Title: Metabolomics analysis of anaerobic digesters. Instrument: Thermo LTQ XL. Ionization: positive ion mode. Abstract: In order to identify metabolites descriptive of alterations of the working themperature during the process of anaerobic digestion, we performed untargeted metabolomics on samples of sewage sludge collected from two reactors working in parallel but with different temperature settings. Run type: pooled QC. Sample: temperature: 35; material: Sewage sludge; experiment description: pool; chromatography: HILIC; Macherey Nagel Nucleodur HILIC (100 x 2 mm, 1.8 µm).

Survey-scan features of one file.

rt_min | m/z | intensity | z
23.50 | 286.120 | 1.8e4 | -
23.52 | 164.126 | 8.9e3 | -
23.53 | 105.042 | 1.2e4 | -
23.53 | 370.331 | 8.3e3 | -
23.55 | 164.119 | 1.6e4 | -
23.56 | 164.115 | 4.4e4 | -
23.56 | 286.123 | 7.8e3 | -
23.59 | 164.103 | 2.6e4 | -
23.61 | 479.276 | 7.8e3 | -
23.62 | 112.895 | 2.4e4 | -
23.62 | 164.124 | 8.7e3 | -
23.64 | 166.114 | 1.6e4 | -
23.64 | 268.098 | 1.2e4 | -
23.65 | 64.015 | 2.5e5 | -
23.65 | 81.987 | 1.9e4 | -
23.67 | 60.044 | 3.3e5 | -
23.67 | 166.106 | 1.7e5 | -
23.67 | 120.966 | 1.2e4 | -
23.68 | 164.107 | 6.4e4 | -
23.68 | 399.999 | 1.0e4 | -
23.73 | 181.028 | 5.5e4 | -
23.73 | 325.072 | 1.6e4 | -
23.73 | 274.273 | 1.2e4 | -
23.73 | 326.068 | 1.0e4 | -
23.73 | 372.347 | 8.3e3 | -
23.73 | 104.992 | 7.8e3 | -
23.74 | 118.086 | 1.0e5 | -
23.74 | 104.107 | 9.3e3 | -
23.74 | 267.171 | 9.1e3 | -
23.77 | 288.119 | 8.3e3 | -
23.79 | 112.895 | 2.1e4 | -
23.79 | 164.079 | 1.7e4 | -
23.79 | 114.091 | 1.6e4 | -
23.79 | 164.120 | 1.6e4 | -
23.82 | 165.109 | 2.9e5 | -
23.82 | 131.162 | 7.7e3 | -
23.85 | 286.123 | 1.2e4 | -
23.86 | 74.096 | 8.4e4 | -
23.86 | 117.113 | 3.9e4 | -
23.88 | 64.015 | 2.3e5 | 1
23.89 | 81.988 | 1.9e4 | -
23.89 | 288.117 | 1.2e4 | -
23.91 | 96.921 | 1.1e4 | -
23.93 | 455.348 | 8.2e3 | -
23.94 | 222.163 | 9.3e3 | -
23.94 | 356.352 | 8.6e3 | -
23.94 | 399.999 | 8.6e3 | -
23.99 | 60.044 | 3.5e5 | -
23.99 | 64.015 | 2.6e5 | -
23.99 | 288.117 | 1.3e4 | -
23.99 | 104.992 | 1.0e4 | -
24.03 | 164.116 | 2.6e4 | -
24.03 | 286.120 | 1.3e4 | -
24.05 | 56.049 | 8.8e3 | -
24.06 | 166.114 | 1.2e4 | -
24.08 | 60.044 | 3.5e5 | -
24.08 | 88.075 | 1.1e5 | -
24.09 | 112.895 | 2.1e4 | -
24.09 | 155.087 | 1.0e4 | -
24.12 | 114.091 | 1.2e4 | -
24.12 | 81.044 | 9.8e3 | -
24.14 | 325.072 | 1.2e4 | -
24.17 | 164.106 | 5.4e4 | -
24.18 | 79.989 | 3.7e5 | -
24.18 | 164.114 | 4.6e4 | -
24.20 | 60.044 | 3.1e5 | -
24.21 | 118.086 | 9.6e4 | -
24.21 | 164.106 | 5.0e4 | -
24.21 | 325.073 | 1.4e4 | -
24.23 | 146.094 | 1.5e4 | -
24.27 | 64.015 | 2.4e5 | -
24.27 | 81.987 | 1.8e4 | -
24.29 | 164.120 | 1.0e4 | -
24.29 | 131.162 | 8.4e3 | -
24.31 | 288.117 | 9.5e3 | -
24.34 | 496.419 | 7.8e3 | -
24.38 | 88.075 | 1.2e5 | -
24.43 | 123.091 | 9.3e4 | -
24.43 | 289.112 | 8.7e3 | -
24.44 | 60.044 | 2.9e5 | -
24.44 | 96.921 | 1.4e4 | -
24.46 | 286.108 | 1.1e4 | -
24.47 | 164.106 | 3.5e4 | -
24.55 | 83.060 | 8.6e3 | -
24.57 | 64.015 | 2.4e5 | -
24.57 | 81.987 | 1.7e4 | -
24.58 | 146.093 | 1.2e4 | -
24.60 | 165.109 | 1.4e5 | 1
24.60 | 288.117 | 1.0e4 | -
24.61 | 286.119 | 2.4e4 | -
24.63 | 60.044 | 2.9e5 | -
24.63 | 325.072 | 1.1e4 | -
24.64 | 79.989 | 3.2e5 | -
24.64 | 64.015 | 2.3e5 | 1
24.64 | 112.895 | 2.9e4 | -
24.67 | 60.044 | 3.0e5 | -
24.70 | 81.044 | 9.0e3 | -
24.72 | 268.097 | 1.6e4 | -
24.72 | 325.071 | 1.1e4 | -
24.73 | 268.102 | 8.1e3 | -
24.78 | 112.895 | 2.8e4 | -
24.83 | 64.015 | 2.6e5 | -
24.83 | 88.075 | 1.5e5 | -
24.84 | 60.044 | 3.0e5 | -
24.84 | 288.117 | 9.0e3 | -
24.84 | 204.141 | 8.1e3 | -
24.92 | 287.116 | 8.3e4 | -
24.95 | 64.015 | 3.1e5 | -
